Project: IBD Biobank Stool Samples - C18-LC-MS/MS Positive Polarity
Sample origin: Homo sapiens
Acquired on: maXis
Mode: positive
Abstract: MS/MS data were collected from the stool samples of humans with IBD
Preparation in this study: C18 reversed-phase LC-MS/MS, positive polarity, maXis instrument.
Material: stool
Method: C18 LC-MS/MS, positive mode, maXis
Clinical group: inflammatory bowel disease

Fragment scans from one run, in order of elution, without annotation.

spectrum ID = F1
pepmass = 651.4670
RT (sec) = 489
ProductMz	INTENSITY
651.4645	10
649.4998	3
649.4614	3
391.2126	3
375.2132	4
374.2139	3
373.2077	17
372.2131	26
371.2093	100
370.2153	3
369.2115	10
357.1943	2
356.2009	3
355.2845	3
355.2346	5
355.1981	4
354.2032	11
353.1978	40
351.2896	5
351.1816	8
350.2904	6
322.2657	3
321.2585	7
313.2136	3
313.1327	2
271.1028	6
215.0698	3
133.0940	3
//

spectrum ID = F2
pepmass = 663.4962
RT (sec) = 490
ProductMz	INTENSITY
663.4972	100
594.1815	2
504.4606	2
499.3127	2
442.3145	2
380.2158	2
373.2474	2
367.3054	2
367.2487	4
366.1524	3
365.1530	8
364.8075	2
363.3031	3
363.1351	2
344.2456	4
343.2381	7
337.2241	2
322.2609	3
321.2562	6
319.2121	2
301.1839	2
292.1149	2
288.1568	2
190.1351	2
173.0760	2
165.0538	2
150.1427	2
124.0833	3
//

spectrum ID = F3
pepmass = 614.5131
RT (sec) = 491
ProductMz	INTENSITY
416.2809	6
415.2748	27
373.2419	7
371.2426	8
355.2356	8
337.2202	10
327.2083	5
322.2566	9
321.2546	100
319.2438	12
317.3008	7
313.2297	5
300.2768	20
299.2720	48
283.2646	6
283.1892	5
281.2614	30
263.2496	11
254.2686	5
253.2617	9
245.2394	9
221.1435	9
177.1215	24
165.1330	5
142.8366	5
141.1340	6
133.0925	29
66.9785	6
//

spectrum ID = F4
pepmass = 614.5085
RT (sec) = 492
ProductMz	INTENSITY
415.2686	19
371.2393	8
355.2334	12
343.2385	8
337.2163	14
322.2572	8
321.3074	8
321.2517	100
319.2064	7
317.2306	9
315.2408	11
300.2740	25
299.2725	80
282.2583	7
281.2592	30
263.2462	9
247.2101	8
245.2368	13
239.1554	9
185.1617	9
178.1219	8
177.1185	36
155.1516	8
141.1314	7
134.0944	9
133.0911	44
119.0964	8
97.1038	7
//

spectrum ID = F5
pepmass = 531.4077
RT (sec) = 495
ProductMz	INTENSITY
531.4075	100
529.6214	1
529.3680	1
487.4843	1
483.0223	1
464.0469	1
461.3911	1
444.0809	1
443.4779	1
436.1286	1
420.7942	1
402.9562	1
397.3060	1
389.2839	1
373.2471	1
355.2302	1
349.1994	1
343.2365	2
325.1393	1
321.2548	2
321.2085	1
287.1497	1
233.1604	1
233.0890	1
195.9525	1
159.1161	1
145.0206	1
105.0732	1
//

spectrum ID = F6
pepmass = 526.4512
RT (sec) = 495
ProductMz	INTENSITY
507.3177	8
382.3575	9
374.2462	11
373.2303	11
371.1997	11
355.2290	8
354.9812	9
343.2856	8
328.2188	16
327.2141	33
327.1747	8
283.1898	18
241.2022	9
239.1564	9
221.1444	9
195.1267	17
191.0418	8
177.1201	35
160.9715	8
152.9974	8
151.1076	9
145.0893	8
140.9971	8
134.0946	15
133.0910	100
131.0770	8
99.0850	9
89.0651	24
//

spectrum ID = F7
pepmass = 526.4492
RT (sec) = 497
ProductMz	INTENSITY
492.3703	9
386.2447	10
371.2385	10
365.1218	10
355.2294	13
337.2280	9
328.2158	15
327.2128	67
326.1098	9
296.1980	9
284.1986	9
283.1859	21
269.0809	9
267.0695	15
258.0065	8
257.1834	9
255.1886	10
247.1774	9
239.9986	11
225.1883	10
221.1455	11
195.1399	10
177.1192	54
146.0960	8
134.0957	11
133.0899	100
131.0729	18
102.9321	9
//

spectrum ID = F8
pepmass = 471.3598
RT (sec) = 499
ProductMz	INTENSITY
471.3605	100
469.3367	10
453.3546	10
451.2535	12
447.2510	10
429.4149	10
424.2363	11
401.8495	12
361.2802	10
356.2275	12
355.1404	11
343.2343	19
338.1141	12
337.3433	17
321.2808	31
307.1947	10
281.2638	10
259.0898	10
195.0176	11
172.1230	20
154.9525	11
145.1100	13
130.1671	11
119.0876	10
118.8751	12
115.9609	10
113.0342	14
104.8609	11
//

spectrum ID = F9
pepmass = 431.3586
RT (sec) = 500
ProductMz	INTENSITY
431.3600	6
397.3578	3
371.1953	11
351.1704	4
233.0762	4
232.1576	4
231.1413	8
222.1266	4
221.1228	11
217.1275	4
205.1272	9
193.1296	4
192.1114	4
191.1107	9
187.1166	4
177.0929	10
175.1138	6
165.0935	7
163.1523	4
163.0792	4
159.1188	4
152.0824	16
151.0775	100
147.1174	4
146.0212	4
139.0752	4
113.9661	3
111.0821	6
//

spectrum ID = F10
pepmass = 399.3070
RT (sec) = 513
ProductMz	INTENSITY
399.3063	100
392.7148	4
364.6564	4
360.2553	4
337.9935	5
332.7577	4
329.1976	5
288.9393	4
283.1958	7
279.1972	4
267.9472	4
257.9331	4
247.9291	4
244.0810	4
237.0060	4
229.9168	4
201.1821	4
164.9358	4
159.1417	4
147.9561	4
133.9672	5
128.9609	4
123.1146	7
119.9569	4
115.9995	4
115.9586	13
113.0259	4
96.9183	4
//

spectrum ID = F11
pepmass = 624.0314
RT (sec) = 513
ProductMz	INTENSITY
624.0331	3
622.0295	100
558.0157	4
540.0056	13
477.9886	5
475.9926	3
455.9871	3
415.9731	2
393.9709	2
331.9535	2
//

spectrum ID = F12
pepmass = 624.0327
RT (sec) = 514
ProductMz	INTENSITY
624.0298	3
622.0294	100
558.0154	6
541.0095	2
540.0049	18
477.9879	7
475.9915	4
455.9877	4
415.9708	3
413.9763	4
393.9701	5
331.9534	3
//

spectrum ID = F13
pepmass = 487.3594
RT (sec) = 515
ProductMz	INTENSITY
487.3606	100
443.3006	10
397.2673	9
360.1950	11
324.8177	10
321.2344	10
261.0359	11
233.1508	11
227.9806	12
227.2728	10
219.1480	9
216.9378	13
215.0244	12
197.1203	10
188.1465	11
187.1499	9
187.0411	10
179.1102	10
175.1788	9
173.1563	9
149.1329	15
139.1078	9
137.1315	10
136.9779	10
132.1040	11
121.0983	12
106.8696	9
103.0433	11
//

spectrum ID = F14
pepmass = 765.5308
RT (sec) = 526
ProductMz	INTENSITY
765.5319	100
762.9940	7
709.9629	7
663.7151	8
605.4601	7
596.1299	7
543.9118	7
534.3121	7
514.3784	7
513.3885	9
497.0426	7
495.3694	10
487.2005	8
486.2664	7
485.3376	9
337.2762	7
309.2319	8
304.1890	10
303.1871	49
286.1747	11
285.1717	19
268.1625	11
267.1623	23
191.1904	7
177.1124	7
164.9306	7
134.0898	7
95.0488	7
//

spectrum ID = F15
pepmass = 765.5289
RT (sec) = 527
ProductMz	INTENSITY
765.5300	100
762.5416	5
567.2904	6
465.3262	5
458.2607	5
428.0121	5
406.0855	6
403.1148	5
369.1108	5
329.8919	6
322.2753	5
311.2626	6
310.1974	5
305.1905	5
304.1913	7
303.1806	15
300.1692	6
286.1849	6
285.9129	5
285.1721	24
283.2170	6
267.1643	7
263.2434	5
254.1417	5
185.1239	6
181.1080	5
166.0910	7
133.0858	5
//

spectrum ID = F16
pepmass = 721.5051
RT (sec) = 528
ProductMz	INTENSITY
721.5052	100
718.4624	4
666.4730	4
651.4918	4
622.0453	4
607.0458	4
604.3357	4
578.3082	4
473.0931	4
461.2324	7
437.7889	4
337.2214	4
333.1710	4
329.0404	4
303.1821	5
299.1678	4
283.9902	4
277.1482	4
276.1597	4
274.1747	4
267.1602	4
221.1297	4
177.1143	4
175.1359	4
165.0762	4
137.1058	4
133.0858	5
116.0487	4
//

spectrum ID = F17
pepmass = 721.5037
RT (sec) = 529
ProductMz	INTENSITY
721.5042	100
703.7745	4
661.3463	4
637.0322	4
593.4298	4
520.2768	4
473.2661	3
455.1512	4
441.2913	5
356.1920	4
346.2570	4
327.2365	4
314.1484	4
300.1486	4
299.2986	4
285.1730	5
277.2144	5
254.1481	4
244.8175	5
243.1470	4
202.0795	4
190.1173	4
184.0547	3
178.1218	4
166.0891	4
158.9636	4
134.0875	3
117.0939	4
//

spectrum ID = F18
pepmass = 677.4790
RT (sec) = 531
ProductMz	INTENSITY
677.4807	100
675.5129	3
675.4291	3
567.8112	2
485.3157	2
441.2477	2
434.3685	2
427.2352	2
412.2735	2
324.2086	2
308.3167	2
300.7445	2
291.1530	2
232.1167	3
227.0779	3
225.1291	2
218.9801	2
205.1968	2
189.1100	2
175.0840	2
173.0777	2
165.0429	2
159.0989	2
146.0905	2
144.0745	3
138.9624	2
137.0615	3
124.0780	3
//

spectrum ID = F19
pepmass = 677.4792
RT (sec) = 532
ProductMz	INTENSITY
677.4810	100
654.4681	2
641.0585	3
593.6427	2
566.5898	3
529.2788	3
480.1970	2
476.1677	2
351.2608	2
347.2230	2
309.8158	3
303.1416	2
279.1671	3
273.9673	2
243.1439	3
231.1160	3
210.1146	2
205.0715	3
204.0651	2
175.1339	4
165.1323	2
153.0991	2
136.1183	2
136.0719	2
133.0835	3
117.0915	4
113.0617	2
111.0648	2
//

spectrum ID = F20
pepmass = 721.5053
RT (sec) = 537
ProductMz	INTENSITY
721.5071	100
663.0362	11
559.5526	7
537.8651	7
515.3149	8
435.1837	8
405.2208	8
395.2397	8
389.1617	11
378.3176	7
367.2077	7
343.2307	9
334.9876	8
325.2188	8
318.2060	9
317.2422	8
303.1747	8
301.1324	7
284.1209	7
276.1531	7
273.1554	8
218.0604	7
209.0588	7
191.1052	8
183.0440	9
172.1219	8
146.0905	11
117.0982	9
//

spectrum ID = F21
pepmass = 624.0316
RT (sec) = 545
ProductMz	INTENSITY
624.0325	2
622.0287	100
558.0154	4
540.0050	13
477.9875	7
475.9936	3
455.9863	2
393.9696	3
//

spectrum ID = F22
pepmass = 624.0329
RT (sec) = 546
ProductMz	INTENSITY
624.0338	3
622.0291	100
558.0146	5
540.0049	15
477.9897	5
475.9936	3
455.9859	3
413.9775	2
393.9691	3
//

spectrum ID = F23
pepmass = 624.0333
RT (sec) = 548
ProductMz	INTENSITY
624.0328	3
622.0291	100
558.0145	5
541.0079	2
540.0050	12
477.9884	5
475.9928	3
455.9862	3
415.9723	2
413.9766	3
393.9706	4
331.9522	2
//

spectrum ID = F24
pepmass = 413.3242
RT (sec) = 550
ProductMz	INTENSITY
413.3217	100
411.3613	11
397.3410	4
397.3093	4
386.2929	7
329.3255	5
313.8421	5
313.2015	4
306.1637	4
265.1465	4
238.2346	4
225.1859	8
205.0147	4
204.1874	4
197.1286	7
187.1483	4
183.9844	4
177.1628	4
176.0243	5
161.1327	4
159.1141	4
157.0996	4
153.9612	4
151.0774	9
150.0914	4
147.0435	4
123.1190	4
105.0750	4
//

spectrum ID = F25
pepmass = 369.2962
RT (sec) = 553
ProductMz	INTENSITY
369.2960	100
337.1082	11
327.2278	14
326.2268	8
326.1478	10
324.1371	8
312.1961	8
299.1884	8
250.8883	8
249.0247	8
247.9249	8
226.0217	9
214.9134	9
213.1047	10
183.0419	9
174.9998	9
173.0803	8
165.1655	12
163.1079	8
160.1286	8
156.9949	9
156.0871	11
143.0195	8
132.9964	8
128.9628	7
124.0847	9
111.9716	7
101.0593	8
//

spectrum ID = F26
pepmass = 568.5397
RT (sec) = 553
ProductMz	INTENSITY
568.5416	92
551.5037	10
509.3489	10
479.2262	10
457.5035	11
439.4374	15
414.3669	11
388.7971	11
387.2935	11
382.3680	10
378.0470	11
371.0380	10
367.1924	10
341.3056	16
327.2210	15
300.1623	10
258.0383	11
218.9036	12
215.1379	10
185.0265	10
178.1323	10
171.1518	14
170.1524	100
145.0855	14
142.9435	12
117.0293	10
105.0688	11
98.0979	11
//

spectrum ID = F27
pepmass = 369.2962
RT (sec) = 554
ProductMz	INTENSITY
369.2976	100
356.4169	6
328.2349	9
327.2243	12
325.1505	6
319.2101	6
318.2025	6
317.1948	10
308.1317	6
299.1912	13
295.1553	6
294.0158	6
291.1326	6
283.1868	6
236.0296	7
231.2090	7
230.0770	6
201.1694	6
197.0643	5
186.1123	6
173.1299	7
160.1059	6
155.1448	6
153.0106	6
150.0937	6
148.9635	6
147.0024	6
143.0860	6
//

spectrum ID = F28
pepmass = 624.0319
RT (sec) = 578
ProductMz	INTENSITY
624.0328	3
622.0286	100
558.0157	4
540.0046	14
477.9867	6
475.9919	3
455.9857	3
415.9713	3
413.9746	2
393.9687	3
//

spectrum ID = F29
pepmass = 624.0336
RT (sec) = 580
ProductMz	INTENSITY
624.0314	2
622.0287	100
558.0173	4
540.0055	14
477.9882	5
475.9930	3
455.9865	3
415.9693	2
413.9742	2
393.9696	4
331.9529	2
//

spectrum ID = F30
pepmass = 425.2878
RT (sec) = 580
ProductMz	INTENSITY
425.2869	100
319.2068	14
317.2035	9
311.1926	9
304.3301	9
301.1378	9
301.0689	9
259.0773	9
253.1953	9
249.2633	9
245.1629	10
234.1504	10
231.0884	10
197.0422	9
193.0779	13
191.0009	10
188.0128	8
175.0210	10
170.1250	9
169.9928	9
165.0889	9
149.0218	11
145.1096	10
137.0989	8
133.9662	11
133.0676	9
121.0995	10
107.0875	9
//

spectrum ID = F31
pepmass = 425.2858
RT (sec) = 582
ProductMz	INTENSITY
425.2869	100
409.3085	12
374.3152	7
363.2078	6
356.1920	9
355.1911	12
347.1454	8
344.8899	7
337.1764	7
319.1905	10
236.0918	7
221.9522	6
221.0854	8
208.1545	8
203.1774	7
199.0297	7
198.0535	8
190.0433	6
190.0049	10
185.0428	6
180.9797	6
177.0014	8
173.1248	8
141.9528	7
137.0956	8
135.1184	6
98.9898	6
95.0856	9
//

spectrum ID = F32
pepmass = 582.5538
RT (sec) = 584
ProductMz	INTENSITY
582.5547	85
580.4230	17
580.3740	15
563.3818	17
558.0109	23
325.1920	15
305.2495	15
301.1353	50
297.2148	14
283.0999	15
271.2401	14
254.9218	17
245.1503	15
231.1154	16
205.0460	15
199.1234	17
187.1470	16
185.1744	32
184.1695	100
181.1776	14
163.1130	16
151.1085	15
145.0832	16
143.9863	18
133.0996	15
111.1151	19
60.9408	15
49.9047	14
//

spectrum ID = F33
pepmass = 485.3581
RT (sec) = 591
ProductMz	INTENSITY
485.3570	100
483.3870	13
401.3730	11
390.3982	11
386.2032	10
360.2026	10
327.2691	10
327.2231	17
301.2932	11
294.9269	11
249.1222	11
243.1999	11
224.8818	10
217.1897	11
215.1760	10
213.0498	10
209.0978	11
198.1879	10
191.1796	11
178.0450	10
175.0815	10
151.1502	11
148.1496	12
140.1460	12
133.9726	10
109.1024	14
106.0738	11
98.9780	11
//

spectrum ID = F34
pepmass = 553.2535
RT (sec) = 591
ProductMz	INTENSITY
553.2548	100
460.1054	6
455.3806	7
419.1863	17
405.1611	7
401.1620	6
351.2128	6
349.0778	5
331.2120	6
327.2296	6
270.1350	7
269.2340	5
250.1115	6
239.1671	6
229.1947	6
223.1771	6
199.1348	7
193.1552	6
189.1867	6
168.1397	6
159.1007	6
157.0822	6
155.0955	7
153.0501	5
147.0797	7
121.0939	7
120.0898	7
109.1004	8
//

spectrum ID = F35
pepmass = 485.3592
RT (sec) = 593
ProductMz	INTENSITY
485.3584	100
483.3782	4
469.0080	4
445.2404	5
428.8065	4
421.0500	6
420.7442	4
387.2547	4
381.2852	4
341.3186	4
339.2165	5
323.1111	4
307.2673	4
294.2377	5
247.7781	4
233.9801	6
226.9553	4
221.2244	4
219.0273	5
212.0500	4
172.0986	6
171.0311	5
165.0830	4
162.0152	5
138.0641	4
132.0880	4
120.0832	4
109.1004	4
//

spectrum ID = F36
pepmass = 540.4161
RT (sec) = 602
ProductMz	INTENSITY
538.3796	11
505.3240	11
391.3528	11
353.2569	11
353.0589	11
345.2393	16
327.9956	11
307.2636	13
305.2495	12
301.2860	10
288.1693	11
274.0957	11
261.1064	15
259.1603	14
236.1040	10
203.9715	11
195.0965	10
177.1124	12
170.0264	11
167.1061	11
158.9611	23
145.1119	11
142.0508	11
142.0253	100
139.1100	12
133.1023	13
133.0721	13
120.0614	10
//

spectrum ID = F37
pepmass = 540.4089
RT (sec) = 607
ProductMz	INTENSITY
444.3828	9
431.1578	8
355.2909	9
347.2960	9
300.2270	8
299.2403	12
283.0491	9
278.2242	8
258.1944	9
245.2247	8
207.0661	8
206.1917	9
201.1600	8
196.0556	9
172.8792	8
165.1249	9
159.1143	8
157.0848	10
155.0238	8
148.1159	8
147.1137	14
143.0270	8
142.0231	100
133.1010	8
123.0753	10
107.0866	17
77.8898	11
58.9867	8
//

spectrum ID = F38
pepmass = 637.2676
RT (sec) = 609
ProductMz	INTENSITY
637.2675	28
583.2170	10
582.2130	27
581.2089	100
527.1633	10
526.1542	13
525.1461	39
470.0843	5
469.0823	16
394.0646	5
393.0637	35
384.1796	5
371.1394	5
352.2362	6
338.0083	10
337.0012	40
239.0284	6
224.0856	5
189.1510	10
184.0493	5
171.1070	5
151.0102	5
148.1168	6
147.1092	8
141.0594	5
119.0786	5
117.0829	5
91.0516	6
//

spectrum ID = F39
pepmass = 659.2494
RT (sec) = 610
ProductMz	INTENSITY
659.2471	100
656.3850	3
639.2709	4
634.9656	3
619.1625	3
585.1979	3
554.7679	3
526.1691	3
516.7710	3
508.2438	3
507.7018	3
481.3246	3
437.7556	3
415.3311	3
395.0669	3
370.2974	2
314.0811	3
231.0569	2
223.0305	3
218.0773	2
207.0972	3
199.0812	3
186.9868	3
184.0655	4
175.0898	3
168.0991	3
165.1485	3
124.0820	3
//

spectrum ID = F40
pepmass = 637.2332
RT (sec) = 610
ProductMz	INTENSITY
637.2317	39
583.1810	8
582.1805	37
581.1771	100
527.1249	3
526.1226	18
525.1198	43
470.0659	3
469.0637	14
413.0095	3
394.0436	7
393.0414	47
338.9899	3
337.9877	7
336.9854	42
295.0757	3
283.0780	2
260.9607	2
239.0202	7
227.0191	4
189.1424	2
174.9939	2
162.9952	3
147.1000	13
//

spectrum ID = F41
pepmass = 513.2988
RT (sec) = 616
ProductMz	INTENSITY
513.3005	46
276.2271	4
275.2253	19
259.2222	4
258.2210	15
257.2193	100
240.2124	8
239.2104	49
222.2088	4
221.1990	5
215.1707	4
173.1332	6
167.1232	4
163.1273	3
155.1615	4
153.1087	3
149.1168	4
137.1177	6
125.1187	3
123.1036	7
121.0862	7
117.0801	3
111.1048	4
109.0896	11
103.0650	10
97.0885	5
95.0757	8
93.0628	3
//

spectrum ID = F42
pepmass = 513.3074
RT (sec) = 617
ProductMz	INTENSITY
513.3068	47
465.1849	4
314.9415	3
276.2299	4
275.2315	25
258.2274	14
257.2232	100
240.2169	6
239.2141	37
221.2047	9
219.1916	5
173.1365	4
167.1297	4
145.1124	5
139.1003	5
135.1035	5
123.1063	8
121.0883	3
113.1203	6
111.1024	4
111.0695	5
110.0955	5
109.0913	9
103.0653	8
97.0919	6
96.0807	5
95.0775	9
93.0605	4
//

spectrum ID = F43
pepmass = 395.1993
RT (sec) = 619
ProductMz	INTENSITY
367.1768	25
347.1696	32
329.1581	57
327.1414	35
313.1473	37
311.1471	37
309.1307	26
307.1164	26
199.0133	39
198.9885	29
188.9945	100
187.0158	40
184.9984	40
184.9724	68
181.0419	27
176.9752	32
174.9809	82
173.0000	72
170.9855	86
167.0279	25
160.9813	26
158.9850	59
156.9724	40
155.0049	29
153.0152	29
145.0072	36
130.9936	44
116.9674	40
//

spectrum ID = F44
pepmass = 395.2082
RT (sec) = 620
ProductMz	INTENSITY
347.1752	59
331.1676	48
329.1635	48
327.1512	31
315.1503	33
313.1535	33
311.1598	37
309.1415	33
213.0343	33
209.0776	31
199.0200	38
198.9938	35
188.9996	80
187.0191	59
186.9983	50
185.0044	63
184.9774	54
174.9843	100
173.0045	84
170.9890	84
169.0093	38
167.0308	33
158.9895	53
156.9747	56
155.0307	32
142.9947	39
130.9951	50
116.9708	35
//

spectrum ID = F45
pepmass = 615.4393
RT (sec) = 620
ProductMz	INTENSITY
615.4388	83
613.4939	14
613.4235	100
612.7122	9
612.4044	17
593.3981	9
572.4836	10
455.9649	12
429.6953	10
401.3329	9
347.2128	10
344.1528	9
336.2412	9
333.2341	18
327.2160	9
318.9699	9
303.1292	10
297.1203	9
265.1871	11
264.2169	9
261.1403	9
238.0465	11
227.0502	9
206.0629	10
203.1798	9
190.0540	9
179.0912	9
139.1082	16
//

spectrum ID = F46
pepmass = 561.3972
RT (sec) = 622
ProductMz	INTENSITY
561.3989	100
559.3837	29
518.3306	11
435.2605	10
433.2946	10
340.2501	10
339.2430	27
337.2267	34
329.1555	10
327.2289	11
311.2124	27
309.1945	25
303.2112	26
302.2067	99
301.2895	11
301.2042	79
283.1830	18
281.1636	14
266.1511	10
225.0703	11
212.1144	11
178.8665	10
166.0596	10
155.1003	10
125.1158	10
120.9613	10
106.0364	9
72.8763	10
//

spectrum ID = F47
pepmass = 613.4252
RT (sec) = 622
ProductMz	INTENSITY
613.4279	100
611.4031	52
611.2755	15
579.4140	13
555.3020	11
492.2435	10
471.3675	10
459.3060	11
449.2359	11
386.3073	10
357.2650	11
355.1920	11
341.1967	11
337.2216	11
335.2058	12
317.2001	19
316.1887	11
303.1485	12
301.2010	21
295.1947	11
285.1405	11
278.1753	11
247.1255	12
198.1524	10
190.9937	16
158.9875	11
145.0200	11
124.0752	13
//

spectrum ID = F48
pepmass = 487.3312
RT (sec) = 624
ProductMz	INTENSITY
487.3321	100
485.4227	11
485.3535	26
484.4190	11
484.3777	10
484.3252	9
467.3303	15
449.3318	19
377.2275	9
358.3067	9
315.2237	9
309.1513	9
296.2388	9
279.2635	9
266.1800	9
265.1689	10
263.1969	14
251.9885	9
243.1379	12
234.0777	9
223.0376	9
211.0412	9
164.9338	11
161.1293	9
152.9965	9
151.0408	12
146.0263	11
95.0864	10
//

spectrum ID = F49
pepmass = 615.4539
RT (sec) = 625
ProductMz	INTENSITY
615.4507	100
613.4376	71
599.4980	8
599.4515	11
581.4655	11
543.2493	8
503.4003	10
441.3157	9
419.2576	9
413.9671	9
359.2109	8
344.2819	8
333.2506	11
333.2138	10
333.1610	8
321.2030	9
318.1750	10
313.2411	8
301.2033	17
279.2180	9
261.1363	9
247.1336	16
245.2099	9
243.0645	9
201.1042	8
173.0109	13
167.0343	8
165.0927	17
//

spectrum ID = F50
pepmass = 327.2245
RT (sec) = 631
ProductMz	INTENSITY
327.2267	100
325.2687	15
325.2090	17
313.1990	8
284.3299	8
284.2863	8
284.2427	8
283.0610	8
280.2155	8
269.2122	10
265.2545	12
248.2487	9
241.1594	8
228.2398	11
192.0171	8
189.0074	9
183.1050	8
178.1655	10
164.1466	9
150.1340	9
149.1296	8
140.1142	10
122.1018	19
121.1029	12
113.0947	11
111.0808	13
107.0804	9
97.1024	9
//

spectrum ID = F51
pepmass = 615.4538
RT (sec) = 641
ProductMz	INTENSITY
615.4552	85
613.4410	100
613.1733	12
612.4257	15
597.4543	15
572.4039	35
571.3911	12
558.0020	12
418.1913	12
369.1795	12
357.2319	15
355.1953	14
353.2014	17
339.2218	20
337.1756	17
336.2548	13
336.1691	17
335.2175	20
319.2284	18
314.9663	12
297.1154	12
276.1762	12
267.0887	12
248.1723	12
235.1137	15
179.1100	14
123.0836	14
122.0999	11
//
